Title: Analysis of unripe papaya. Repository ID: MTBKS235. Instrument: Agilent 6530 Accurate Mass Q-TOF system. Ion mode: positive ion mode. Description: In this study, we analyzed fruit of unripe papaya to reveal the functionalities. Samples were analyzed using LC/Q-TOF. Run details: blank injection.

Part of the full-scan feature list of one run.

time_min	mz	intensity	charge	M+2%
19.54	182.979	1.9e3	-	-
19.54	207.087	1.3e3	-	-
19.55	151.042	1.2e3	-	-
19.58	157.967	1.3e3	-	-
19.58	105.954	1.3e3	-	-
19.60	124.962	1.3e3	-	-
19.63	116.976	1.2e3	-	-
19.63	154.970	1.2e3	-	-
19.65	182.981	1.7e3	-	-
19.66	200.000	1.3e3	-	-
19.69	99.926	1.5e3	-	-
19.69	98.964	1.3e3	-	-
19.70	126.966	1.2e3	-	-
19.72	96.963	1.6e3	-	-
19.72	111.984	1.9e3	-	-
19.74	124.965	1.2e3	-	-
19.75	139.963	1.3e3	-	-
19.78	154.967	1.4e3	-	-
19.79	59.051	1.3e3	-	-
19.82	182.979	2.1e3	-	-
19.83	108.074	1.4e3	-	-
19.84	77.502	1.4e3	-	-
19.84	165.137	1.4e3	-	-
19.85	182.976	1.5e3	-	-
19.86	172.971	1.6e3	-	-
19.87	96.962	1.4e3	-	-
19.90	144.981	1.4e3	-	-
19.90	694.141	1.3e3	-	-
19.91	157.966	1.3e3	-	-
19.92	184.115	1.2e3	-	-
19.93	182.979	1.9e3	-	-
19.95	88.932	1.4e3	-	-
19.96	694.139	1.3e3	-	-
19.98	121.139	2.3e3	-	-
19.99	175.978	1.7e3	-	-
20.02	131.930	1.6e3	-	-
20.03	111.983	1.6e3	-	-
20.04	109.944	1.7e3	-	-
20.07	128.951	2.2e3	-	-
20.07	98.964	1.6e3	-	-
